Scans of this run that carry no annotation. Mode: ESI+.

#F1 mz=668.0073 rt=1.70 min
343.251|10%
369.026|14%
611.081|10%
622.030|100%
622.364|11%
623.924|11%
624.023|13%
640.995|16%
641.502|14%
666.015|11%

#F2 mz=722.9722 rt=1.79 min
281.097|12%
443.997|13%
540.019|11%
582.001|15%
602.029|12%
641.006|16%
643.447|11%
644.008|100%
645.000|45%
722.964|12%

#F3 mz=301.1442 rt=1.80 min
133.041|45%
219.089|50%
228.963|48%
236.995|50%
240.238|42%
252.909|43%
257.254|43%
258.247|100%
274.084|45%
280.940|47%

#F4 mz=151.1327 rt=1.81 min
119.072|14%
122.022|13%
131.033|11%
132.003|11%
132.085|11%
134.096|48%
135.103|100%
136.109|11%
149.045|11%
151.131|33%

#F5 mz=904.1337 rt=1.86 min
283.105|49%
284.106|15%
285.192|5%
301.115|4%
644.007|100%
644.886|4%
645.010|20%
646.039|4%
647.026|4%
708.012|4%

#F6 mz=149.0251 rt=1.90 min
108.022|7%
110.008|8%
120.078|9%
122.015|9%
122.099|9%
125.023|9%
132.003|18%
134.097|41%
135.103|100%
136.109|16%

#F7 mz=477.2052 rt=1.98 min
219.111|13%
237.102|13%
253.081|17%
271.094|47%
281.080|43%
283.105|100%
289.106|19%
299.090|85%
317.098|97%
318.103|21%

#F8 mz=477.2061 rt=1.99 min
254.089|9%
271.095|17%
281.079|21%
283.103|100%
284.109|19%
299.090|49%
300.095|8%
317.101|42%
318.110|7%
477.201|18%

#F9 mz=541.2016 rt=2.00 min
283.104|100%
284.108|9%
299.068|27%
317.078|39%
318.083|15%
335.092|22%
336.098|7%
345.075|35%
363.085|44%
364.087|9%

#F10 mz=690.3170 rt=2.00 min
298.074|49%
316.078|39%
317.097|30%
334.089|100%
461.053|30%
493.164|29%
494.184|47%
512.196|72%
513.207|57%
667.988|33%

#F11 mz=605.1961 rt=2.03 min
280.096|53%
281.101|30%
299.065|56%
317.079|89%
335.092|61%
345.074|100%
346.075|39%
363.083|60%
410.158|37%
559.182|29%

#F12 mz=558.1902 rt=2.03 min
223.989|17%
315.039|24%
317.079|36%
333.051|49%
335.092|41%
361.045|25%
362.060|28%
377.096|19%
380.075|100%
460.554|25%

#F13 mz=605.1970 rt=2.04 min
261.124|21%
280.095|61%
299.069|38%
317.080|72%
335.091|77%
336.091|17%
345.072|100%
363.085|80%
410.159|17%
559.183|32%

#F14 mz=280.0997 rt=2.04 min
107.050|25%
149.021|19%
151.029|11%
164.048|24%
197.124|12%
202.014|18%
207.055|13%
219.106|16%
261.119|20%
280.096|100%

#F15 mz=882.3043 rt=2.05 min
313.203|18%
338.097|17%
360.051|18%
361.048|22%
362.063|30%
380.074|92%
509.316|19%
577.152|32%
622.176|100%
623.189|26%

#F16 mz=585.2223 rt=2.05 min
299.067|79%
305.092|52%
317.080|82%
335.091|99%
336.098|52%
343.105|100%
389.099|95%
558.011|59%
565.197|86%
583.211|58%

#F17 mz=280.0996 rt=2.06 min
107.049|15%
136.077|14%
149.022|38%
154.071|17%
219.109|15%
221.112|15%
234.111|11%
261.121|24%
262.121|12%
280.096|100%

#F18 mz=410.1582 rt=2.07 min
136.077|14%
193.028|10%
261.120|13%
280.095|100%
299.068|8%
317.083|17%
329.097|7%
335.090|14%
341.101|9%
341.231|10%

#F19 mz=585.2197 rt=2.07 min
299.071|26%
305.085|28%
317.078|76%
335.090|29%
343.104|29%
389.094|27%
407.105|33%
565.197|38%
566.214|25%
583.212|100%

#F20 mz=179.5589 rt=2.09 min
101.002|18%
107.048|31%
136.102|19%
137.050|29%
146.053|18%
150.038|17%
159.043|41%
165.031|13%
168.050|72%
177.054|100%

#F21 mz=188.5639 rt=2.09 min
107.047|30%
137.045|9%
146.055|29%
146.957|9%
150.035|16%
159.042|19%
163.004|9%
165.034|10%
168.048|61%
177.053|100%

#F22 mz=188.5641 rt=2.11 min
107.048|24%
124.006|13%
125.986|13%
128.044|11%
137.054|10%
150.037|10%
159.044|19%
165.036|15%
168.047|45%
177.053|100%

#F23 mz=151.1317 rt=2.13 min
104.057|10%
110.009|8%
110.084|12%
129.022|8%
134.097|21%
135.103|100%
136.106|20%
146.028|8%
148.116|8%
151.128|31%

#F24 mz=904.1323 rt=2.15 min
280.024|5%
283.101|24%
284.110|10%
460.532|4%
557.073|6%
585.931|4%
602.029|6%
644.009|100%
645.011|21%
646.014|5%

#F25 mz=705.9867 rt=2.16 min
280.940|10%
393.968|9%
518.007|15%
602.019|32%
622.015|12%
644.004|100%
645.013|31%
657.988|12%
665.974|13%
705.977|85%

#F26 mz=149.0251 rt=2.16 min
97.994|10%
111.105|9%
120.074|8%
121.032|10%
121.083|9%
124.013|8%
130.026|9%
132.001|12%
134.094|44%
135.103|100%

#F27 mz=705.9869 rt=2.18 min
167.018|10%
325.949|10%
491.950|10%
540.979|11%
555.945|9%
602.016|23%
644.006|100%
645.009|22%
646.025|9%
690.002|10%

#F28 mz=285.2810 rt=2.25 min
134.096|13%
148.991|19%
151.156|16%
153.125|13%
163.132|13%
195.013|16%
218.892|14%
243.227|14%
261.115|18%
285.278|100%

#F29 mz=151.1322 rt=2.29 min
120.079|11%
124.013|6%
132.003|9%
134.095|14%
134.122|7%
134.939|10%
135.104|100%
136.109|12%
146.992|10%
151.131|14%

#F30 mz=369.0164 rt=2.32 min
215.137|85%
249.908|55%
271.930|63%
272.158|66%
311.946|69%
315.857|55%
319.987|89%
338.992|67%
348.098|73%
358.007|100%

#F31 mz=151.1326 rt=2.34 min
103.054|7%
116.966|7%
132.003|12%
132.992|8%
134.095|47%
135.103|100%
136.105|23%
137.133|7%
148.111|10%
151.130|28%

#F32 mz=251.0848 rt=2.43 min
150.917|11%
158.922|11%
163.002|12%
193.908|12%
194.022|11%
215.139|11%
238.050|12%
248.228|13%
249.141|18%
251.081|100%

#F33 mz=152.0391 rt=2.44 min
110.090|8%
110.979|8%
112.038|9%
116.932|8%
131.948|8%
134.097|14%
135.103|58%
136.103|12%
150.011|14%
150.127|100%

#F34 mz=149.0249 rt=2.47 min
109.075|7%
110.009|8%
119.975|7%
120.082|10%
121.086|6%
122.023|6%
122.099|6%
134.096|36%
135.104|100%
136.107|10%

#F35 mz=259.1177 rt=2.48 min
130.999|20%
142.928|18%
154.075|19%
173.151|21%
177.149|23%
194.960|21%
220.934|19%
221.156|22%
257.136|20%
257.248|100%

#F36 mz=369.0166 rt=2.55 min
289.937|56%
299.079|57%
317.096|82%
318.000|55%
328.098|57%
335.376|61%
337.995|100%
348.996|58%
359.247|82%
360.039|74%

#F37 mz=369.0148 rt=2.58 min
143.009|51%
216.918|53%
265.092|64%
311.943|70%
313.939|62%
317.997|50%
329.007|49%
339.218|50%
341.234|70%
349.005|100%

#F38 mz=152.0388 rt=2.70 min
117.930|7%
120.079|7%
121.084|14%
128.020|9%
134.096|33%
135.041|7%
135.102|53%
136.107|15%
137.039|7%
150.126|100%

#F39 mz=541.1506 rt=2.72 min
237.053|20%
255.063|14%
267.044|27%
285.056|74%
303.067|62%
314.063|13%
331.061|40%
332.067|11%
495.136|100%
496.142|33%

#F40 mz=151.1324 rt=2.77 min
90.979|7%
107.083|7%
110.977|7%
120.079|10%
129.021|7%
132.001|10%
134.096|17%
135.103|100%
136.106|24%
151.131|16%

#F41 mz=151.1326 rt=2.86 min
101.984|6%
105.037|9%
110.971|8%
128.018|8%
132.003|26%
134.030|7%
134.095|45%
135.103|100%
136.105|11%
151.129|34%

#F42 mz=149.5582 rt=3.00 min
99.013|7%
104.008|10%
111.046|7%
115.024|7%
120.081|12%
127.025|7%
132.003|13%
134.096|24%
135.103|100%
136.106|14%

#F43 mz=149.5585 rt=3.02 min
106.066|7%
119.074|8%
122.059|8%
122.096|8%
130.028|9%
132.003|26%
134.094|51%
135.103|100%
136.109|17%
147.052|9%

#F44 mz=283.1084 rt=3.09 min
149.128|45%
157.121|48%
166.058|48%
177.088|48%
195.046|47%
195.185|46%
209.105|48%
265.093|66%
273.093|52%
281.102|100%

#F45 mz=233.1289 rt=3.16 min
105.068|12%
118.961|11%
146.098|11%
152.051|13%
173.062|12%
190.059|10%
192.029|13%
212.042|10%
213.150|10%
233.125|100%

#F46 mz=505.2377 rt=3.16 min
193.131|12%
249.090|26%
267.100|38%
285.112|49%
295.094|66%
303.119|36%
313.106|100%
314.109|21%
331.115|100%
332.119|21%

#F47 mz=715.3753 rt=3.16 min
295.095|40%
303.122|12%
313.106|96%
314.109|18%
331.117|100%
332.118|17%
505.231|81%
506.233|33%
523.241|79%
524.246|22%

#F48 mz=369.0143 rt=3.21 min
285.071|66%
290.922|100%
297.983|68%
316.133|61%
329.991|96%
331.100|59%
338.996|75%
341.233|66%
349.004|98%
350.007|61%

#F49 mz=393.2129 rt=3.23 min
120.977|19%
149.019|11%
331.963|13%
335.231|11%
338.002|12%
349.004|23%
375.958|15%
390.651|12%
391.280|12%
393.207|100%

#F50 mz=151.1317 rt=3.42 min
106.065|5%
109.050|5%
110.981|5%
120.081|9%
124.013|5%
132.002|5%
134.096|48%
135.103|100%
136.105|13%
151.131|18%

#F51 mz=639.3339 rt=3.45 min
143.075|41%
318.007|52%
351.944|41%
353.211|43%
415.188|58%
473.212|45%
585.258|62%
602.012|100%
603.037|67%
612.310|42%

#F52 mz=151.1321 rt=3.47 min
92.055|5%
94.074|5%
122.096|6%
132.002|10%
134.094|25%
135.104|100%
136.107|10%
137.016|5%
147.045|5%
151.132|24%

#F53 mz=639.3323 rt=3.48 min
240.115|33%
325.152|35%
398.959|38%
412.217|34%
415.990|44%
496.767|37%
518.013|38%
602.015|100%
603.009|40%
639.340|59%

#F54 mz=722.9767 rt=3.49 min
253.039|12%
350.981|10%
556.003|13%
577.559|10%
582.012|10%
599.858|14%
622.013|11%
636.831|15%
644.009|100%
660.281|10%

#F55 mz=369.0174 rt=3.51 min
229.924|48%
243.937|69%
274.928|46%
308.994|44%
327.997|40%
328.995|58%
338.002|40%
348.993|100%
349.998|39%
355.950|40%

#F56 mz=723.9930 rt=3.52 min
341.958|12%
410.933|17%
534.037|14%
602.040|12%
622.030|16%
644.009|100%
645.021|14%
705.960|15%
706.954|13%
720.987|14%

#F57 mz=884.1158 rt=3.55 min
263.088|100%
263.130|9%
264.094|21%
265.100|14%
488.055|12%
612.327|12%
613.218|11%
622.042|10%
628.920|10%
644.012|48%

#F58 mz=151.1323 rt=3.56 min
106.064|13%
108.988|8%
118.974|10%
120.079|21%
132.005|30%
134.096|33%
135.105|100%
136.108|25%
139.986|9%
151.131|40%

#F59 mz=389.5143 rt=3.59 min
104.059|23%
141.066|23%
218.074|25%
247.028|25%
301.084|55%
302.030|28%
319.095|100%
345.060|35%
347.089|40%
358.005|69%

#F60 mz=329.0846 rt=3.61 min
169.005|11%
241.017|10%
244.129|16%
283.075|39%
301.084|100%
302.089|13%
313.112|10%
319.095|72%
320.100|14%
329.081|93%

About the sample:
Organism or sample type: Veillonella sp. 6127
Acquired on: maXis
Material: biofilm extract
Dataset: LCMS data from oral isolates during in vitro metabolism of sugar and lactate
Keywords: oral bacteria
